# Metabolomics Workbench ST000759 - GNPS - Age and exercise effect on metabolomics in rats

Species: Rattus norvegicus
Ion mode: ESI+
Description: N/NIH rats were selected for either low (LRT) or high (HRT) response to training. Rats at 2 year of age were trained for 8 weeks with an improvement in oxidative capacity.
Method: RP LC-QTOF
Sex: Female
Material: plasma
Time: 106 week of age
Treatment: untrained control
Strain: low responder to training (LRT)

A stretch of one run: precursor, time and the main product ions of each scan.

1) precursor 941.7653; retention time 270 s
#m/z|intensity %
117.0914|2
175.1322|5
233.1749|5
291.2162|3
349.2579|3
407.2958|3
465.3405|2
657.4796|92
924.7360|30
941.7618|100

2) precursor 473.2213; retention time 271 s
#m/z|intensity %
117.0102|1
147.0206|9
147.1165|3
159.0212|2
165.0318|4
210.9922|3
225.0673|1
229.0041|4
241.0570|1
287.0255|1
305.0361|4
361.0984|9
361.1978|1
387.1510|2
413.2683|13
417.1605|100
473.2225|55

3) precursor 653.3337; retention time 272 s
#m/z|intensity %
117.0106|1
147.0215|1
189.0307|2
241.0627|2
245.0921|3
263.0007|1
353.1927|3
383.1967|1
391.0993|5
401.2157|2
413.2737|1
447.1703|11
477.3907|1
506.2487|1
549.2512|4
549.2680|1
597.2682|1
653.3384|100

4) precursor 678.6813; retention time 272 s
#m/z|intensity %
115.0943|2
150.1363|2
213.1967|2
284.2864|3
304.3080|6
305.3118|4
321.3090|3
322.3189|13
323.3171|9
323.3333|4
338.3446|43
339.3457|91
339.3817|3
340.3513|98
341.0952|15
341.3577|38
618.1741|4
678.6841|100

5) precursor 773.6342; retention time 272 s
#m/z|intensity %
178.0681|1
184.0729|12
185.0746|3
219.1728|2
344.3544|2
374.2799|2
376.2906|7
391.2866|6
419.3172|1
435.3403|1
435.4023|10
436.3113|100
436.4050|10
700.4521|1
713.4133|1
756.4682|3

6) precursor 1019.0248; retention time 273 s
#m/z|intensity %
343.3563|20
344.3509|100
451.3759|3
680.6706|2
681.6850|82
956.9648|5
1019.0189|23

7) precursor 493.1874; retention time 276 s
#m/z|intensity %
102.1288|19
103.1322|7
147.0219|2
147.1141|2
159.0820|6
187.0259|2
215.1405|3
223.0511|23
241.0629|5
251.0479|2
287.0209|2
335.1743|3
381.0692|4
433.1576|4
476.1802|3
476.3010|2
476.3237|2
493.1923|100

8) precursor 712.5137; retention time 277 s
#m/z|intensity %
88.0796|1
88.1137|16
89.1141|3
367.2499|1
367.2649|1
421.2610|1
565.2397|2
621.3023|6
621.3185|2
622.3212|1
643.2827|4
643.3044|1
644.2907|1
694.3482|4
694.3725|11
695.3188|1
710.2535|1
712.5148|100

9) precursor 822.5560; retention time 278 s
#m/z|intensity %
184.0726|13
201.1599|1
202.1596|1
604.3336|1
643.3038|2
787.5043|1
804.5529|33
822.5582|100

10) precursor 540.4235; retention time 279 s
#m/z|intensity %
133.0649|8
177.0918|60
207.0334|6
209.0284|6
223.0626|7
224.0631|7
225.0594|6
281.0552|12
282.0508|6
283.0424|9
283.0544|12
299.0851|4
327.1804|15
467.1535|9
505.1001|7
523.1129|19
523.3960|12
540.4278|100

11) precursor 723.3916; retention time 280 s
#m/z|intensity %
60.0830|3
102.1287|100
103.1315|20
509.1848|3
510.1888|6
566.2474|5
621.3111|16
622.3143|93

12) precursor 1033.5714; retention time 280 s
#m/z|intensity %
413.2663|47
643.2919|84
1033.5717|100

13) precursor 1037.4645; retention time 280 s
#m/z|intensity %
279.1137|2
335.1770|3
399.2365|2
399.2560|1
417.1578|25
453.1295|2
509.1852|10
565.2491|13
621.3098|100
643.2916|6
644.2834|2
645.3013|2
1037.4601|78

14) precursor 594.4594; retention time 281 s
#m/z|intensity %
104.1078|11
184.0729|56
243.2126|3
258.1099|3
261.2610|3
397.3821|100
411.3781|4
559.4314|5
576.4409|34
577.4500|3

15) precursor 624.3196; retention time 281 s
#m/z|intensity %
223.0515|2
224.0553|1
272.2087|1
273.2121|1
280.1177|2
281.1202|2
336.1811|1
337.1850|2
338.1861|2
454.1278|1
455.1289|3
456.1313|3
510.1869|2
511.1892|12
512.1947|18
567.2553|5
568.2588|16
624.3209|100

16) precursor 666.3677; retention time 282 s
#m/z|intensity %
223.0510|1
271.2067|1
279.1133|1
335.1782|2
433.1559|2
453.1230|2
509.1850|10
565.2462|8
621.3097|96
666.3672|100

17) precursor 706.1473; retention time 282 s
#m/z|intensity %
86.0970|27
343.0091|9
357.0672|12
358.0694|7
359.0756|5
373.0954|7
431.0653|5
431.0990|8
432.0901|8
447.1212|11
448.1155|5
621.2991|36
621.3193|6
644.2900|29
645.2864|42
645.3491|10
646.3040|100
665.3421|13

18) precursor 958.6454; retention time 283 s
#m/z|intensity %
223.0503|1
279.1121|1
335.1768|2
338.3419|11
453.1287|1
509.1865|10
565.2472|10
621.3101|100
958.6466|67

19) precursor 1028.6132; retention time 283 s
#m/z|intensity %
335.1782|1
391.2876|2
509.1856|5
565.2462|9
621.3105|100
638.3377|33
1028.6122|14

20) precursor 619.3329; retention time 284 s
#m/z|intensity %
471.1510|100

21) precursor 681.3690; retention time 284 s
#m/z|intensity %
213.1634|1
215.1430|3
223.0518|6
241.1950|1
243.1745|1
271.2059|7
279.1144|8
297.1248|1
335.1774|12
397.0604|2
453.1225|13
509.1844|38
565.2473|40
619.3306|1
621.3080|100
622.3158|2
681.3730|9

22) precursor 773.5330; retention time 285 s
#m/z|intensity %
153.1003|20
153.1404|9
177.0528|7
184.0727|100
191.1444|5
195.0645|8
196.0665|4
219.1729|46
580.4437|6
621.2960|4
621.3115|7
622.3011|9
622.3339|3
639.3425|4
643.2807|9
713.2051|4
755.5212|4
756.4603|4

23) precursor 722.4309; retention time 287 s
#m/z|intensity %
60.0840|1
100.1129|1
101.1120|1
102.1288|32
509.1844|1
565.2444|1
621.3104|18
623.3179|1
720.1293|1
722.4290|100

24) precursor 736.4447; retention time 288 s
#m/z|intensity %
88.1147|7
98.0980|3
100.1133|6
114.0685|6
115.0888|9
116.1065|23
116.1435|100
184.0725|5
391.2899|4
413.2490|6
611.2671|4
621.3079|23
622.3184|11
623.3052|19
623.3436|10
676.1661|4
676.3239|5
719.5209|7

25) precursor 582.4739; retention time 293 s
#m/z|intensity %
69.0355|3
83.0906|1
88.0764|3
88.1129|37
100.1109|2
109.1019|1
111.0443|2
119.0859|4
129.0545|12
147.0623|5
267.2671|5
413.3270|100
431.3364|52
522.2459|2
547.4050|13
565.2425|3
565.2623|2
565.4091|98

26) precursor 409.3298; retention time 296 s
#m/z|intensity %
57.0726|7
71.0863|8
149.0232|100
150.0260|50
151.0762|9
163.0758|8
165.0918|11
167.0348|12
168.0380|11
177.0898|10
191.1105|6
195.1035|5
251.1635|9
280.1622|10
335.2534|6
391.3153|8
392.2893|83
409.3340|67

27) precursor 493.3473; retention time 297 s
#m/z|intensity %
88.1101|2
100.1155|2
102.1281|100
103.0812|1
103.1308|30
149.0159|3
291.1237|2
307.0995|5
308.1082|7
327.2473|13
363.1653|5
364.1725|7
420.2383|4
476.3060|9
493.3467|80

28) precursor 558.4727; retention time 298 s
#m/z|intensity %
88.1125|100
175.1317|5
383.3307|7
424.8033|53
467.3325|32
523.3991|34
541.4539|17

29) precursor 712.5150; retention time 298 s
#m/z|intensity %
88.1133|12
119.0861|1
523.4669|1
630.4503|1
712.5113|100

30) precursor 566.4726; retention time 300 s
#m/z|intensity %
88.1129|3
104.1042|1
165.0918|2
325.0676|2
381.1305|3
399.2852|3
399.2982|2
425.3941|6
429.3691|2
437.1837|18
467.3557|1
493.2423|23
510.1995|1
531.3730|1
548.3649|1
549.3148|100
549.3834|1

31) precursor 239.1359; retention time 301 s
#m/z|intensity %
77.0408|6
84.0787|9
88.1107|5
105.0333|20
110.0213|8
127.0482|24
128.0314|8
154.0656|5
154.0867|7
155.0459|15
155.0768|4
163.0761|34
170.0813|12
179.0814|8
197.0941|41
197.1409|4
221.1721|6
239.1374|100

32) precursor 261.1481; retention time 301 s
#m/z|intensity %
98.9771|100
99.9808|29
139.0083|14
141.0375|57
143.0566|15
149.0227|5
160.0332|10
167.0688|11
177.0757|5
200.9557|12
200.9707|17
201.0228|61
201.0465|45
204.1728|6
219.0613|12

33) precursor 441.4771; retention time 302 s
#m/z|intensity %
88.1124|100
102.1246|2
171.0649|2
203.0701|3
315.1572|3
323.2237|3
354.3684|8
381.1685|5
383.3077|8
383.3292|2
423.3873|10
424.3728|2
441.4816|48

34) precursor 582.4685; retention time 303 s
#m/z|intensity %
88.1128|30
102.1253|5
137.0595|5
165.0890|5
179.1068|5
179.1203|3
413.2840|5
538.4693|5
565.4090|6
582.4662|100

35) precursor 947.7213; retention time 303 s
#m/z|intensity %
219.1825|2
413.2740|4
485.3583|100
552.3295|21
770.5145|16
886.4617|2
947.7277|51

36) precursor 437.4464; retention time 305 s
#m/z|intensity %
88.1126|65
100.1155|6
113.1269|7
149.0232|72
150.0278|29
167.0361|8
256.9584|6
256.9724|6
279.1612|13
280.1656|20
350.3408|15
377.1970|7
377.2943|5
391.2878|22
392.2846|100
419.3488|7
420.3335|9
437.4425|50

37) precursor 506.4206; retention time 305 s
#m/z|intensity %
88.1141|60
99.0486|3
102.1274|1
116.1073|6
116.1435|9
184.0705|5
446.3581|4
506.4272|100

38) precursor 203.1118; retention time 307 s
#m/z|intensity %
60.0477|3
82.9979|72
97.0145|3
101.0085|61
101.9511|7
102.0902|11
102.1308|18
133.0702|8
141.0721|4
143.0210|17
143.0555|100
161.0926|11
203.1109|18

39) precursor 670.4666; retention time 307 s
#m/z|intensity %
119.0844|24
135.0808|3
239.2368|6
277.2116|4
337.2799|3
341.3070|2
364.1863|2
369.2365|2
385.2955|30
501.3607|11
501.3697|2
519.3687|60
519.4166|2
635.5408|2
653.3823|35
653.4489|100
653.4845|48
670.4664|64

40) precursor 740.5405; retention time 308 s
#m/z|intensity %
88.1126|43
100.1076|4
184.0712|100
350.3452|64
413.2753|14
414.2802|6
551.4890|5
557.5096|12
566.1879|7
680.4298|6
681.4409|35
681.4850|9

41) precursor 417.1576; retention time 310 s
#m/z|intensity %
57.0726|2
88.1147|2
89.1142|2
147.0172|3
147.1137|3
190.9459|2
208.8549|2
215.1422|2
223.0541|6
228.9993|9
271.2004|3
279.1156|8
296.9402|2
305.0408|2
335.1777|13
338.8628|1
361.0918|12
417.1602|100

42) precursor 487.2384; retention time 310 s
#m/z|intensity %
88.1126|2
89.1178|2
97.0778|2
147.0220|9
147.1173|4
159.0204|4
165.0252|2
210.9963|7
223.0482|2
225.0666|2
228.9991|2
305.0414|2
339.0460|2
361.0967|9
417.1565|100
429.2916|2
445.3688|8
487.2362|43

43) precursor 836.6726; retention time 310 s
#m/z|intensity %
165.0900|76
184.0733|7
195.2168|2
220.1718|2
351.1763|3
429.3727|96
446.3787|1
446.4017|19
575.4950|10
575.5191|7
576.5006|63
751.5112|2
776.4546|2
778.5262|7
778.5535|1
787.4951|5
819.5229|6
836.6704|100

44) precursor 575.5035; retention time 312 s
#m/z|intensity %
81.0706|1
147.1109|1
163.1506|1
395.2673|2
413.2796|1
515.3397|2
517.3619|1
575.5024|100

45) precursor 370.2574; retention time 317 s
#m/z|intensity %
88.1105|10
102.1253|4
104.1024|5
104.1110|5
118.9188|4
162.9419|14
162.9502|5
262.2551|46
265.9902|9
310.9231|6
353.3355|7
353.3594|17
361.2525|22
370.2572|100

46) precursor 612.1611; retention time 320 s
#m/z|intensity %
207.0327|24
223.0614|25
265.0161|4
267.0057|15
281.0523|98
297.0840|55
299.0666|7
355.0710|89
371.1003|12
373.0850|11
487.0411|4
487.0629|4
595.1338|26
595.1573|5
595.3464|5
612.1657|100

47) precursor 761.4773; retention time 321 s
#m/z|intensity %
163.1080|8
184.0754|32
185.0763|4
219.1751|57
339.2867|8
371.3133|4
575.4981|42
576.2679|8
597.2626|5
620.5012|12
632.3291|22
688.3908|22
699.1743|5
701.4676|6
744.4593|11
744.5087|4
744.5760|5
761.4772|100

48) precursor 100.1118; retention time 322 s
#m/z|intensity %
53.0421|5
55.0574|100
55.0854|2
83.0873|80
100.1142|80

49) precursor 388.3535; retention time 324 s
#m/z|intensity %
88.1107|1
101.0586|2
111.0450|1
129.0532|8
133.0876|1
147.0675|3
173.1286|1
177.1116|1
241.1789|2
259.1857|2
259.2007|1
328.0857|4
353.2112|1
371.2295|5
371.3147|13
371.3362|1
388.3544|100

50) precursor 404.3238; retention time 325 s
#m/z|intensity %
88.1170|5
94.0790|15
100.1142|8
105.0732|8
123.0807|6
321.1946|21
387.1817|23
404.3262|100

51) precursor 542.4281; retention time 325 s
#m/z|intensity %
114.0664|28
165.0868|2
196.9709|2
209.0051|7
225.0047|14
235.0231|4
237.0366|2
253.0471|2
391.2890|2
413.2658|2
429.3626|6
465.2726|3
477.2957|3
495.2928|2
507.3308|32
525.3309|10
525.4035|3
542.4316|100

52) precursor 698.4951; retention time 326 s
#m/z|intensity %
119.0855|10
129.0529|1
201.1130|1
337.2779|14
385.2925|4
413.3065|3
414.2649|1
429.3729|2
519.3582|1
638.3019|3
638.3466|2
639.4703|1
653.4534|21
698.5009|100

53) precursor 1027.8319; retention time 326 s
#m/z|intensity %
117.0912|2
175.1304|4
233.1747|4
291.2179|4
349.2516|2
407.3029|2
465.3407|1
523.3829|2
715.5195|78
1010.8050|23
1027.8369|100

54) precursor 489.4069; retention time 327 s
#m/z|intensity %
58.0685|6
59.0638|63
99.0916|35
160.9917|11
317.1064|52
429.3806|13
471.3456|9
471.3885|27
472.3362|100

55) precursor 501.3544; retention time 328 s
#m/z|intensity %
111.0920|6
156.1377|3
216.1601|6
217.1665|2
325.3027|7
326.3116|9
402.3024|3
402.3105|5
402.3194|1
413.2677|16
483.3380|4
501.3492|100

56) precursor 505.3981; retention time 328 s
#m/z|intensity %
59.0621|74
114.0672|2
114.0921|1
115.0901|5
115.1235|3
149.0227|3
165.0916|2
445.3598|4
447.3712|3
447.3881|4
472.3758|3
505.3994|100

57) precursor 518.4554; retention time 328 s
#m/z|intensity %
83.0883|1
88.1136|31
100.1125|20
419.3474|3
431.3552|5
459.2484|20
483.3689|10
518.4507|100

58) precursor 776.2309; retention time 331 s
#m/z|intensity %
207.0326|2
223.0651|5
267.0014|6
281.0515|14
297.0829|6
341.0207|14
355.0698|32
371.1025|34
389.1135|2
415.0338|2
429.0880|16
445.1212|20
503.1071|14
519.1373|3
593.4536|22
717.4507|23
741.1948|14
776.2307|100

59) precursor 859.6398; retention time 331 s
#m/z|intensity %
184.0745|3
219.1777|4
283.0230|8
301.1487|3
413.2670|100
469.3297|45
469.3654|12
489.2816|2
594.4558|2
718.4398|2
742.4587|2
754.4073|2
776.4833|3
777.5217|21
801.5146|3
801.5897|8
837.4948|4
842.5243|6

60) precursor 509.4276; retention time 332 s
#m/z|intensity %
59.0635|100
71.0890|4
88.1190|5
118.1214|22
151.0732|5
165.0911|10
177.0930|20
179.1071|10
191.1097|14
391.3224|5
409.3270|15
449.3455|22
451.3859|53
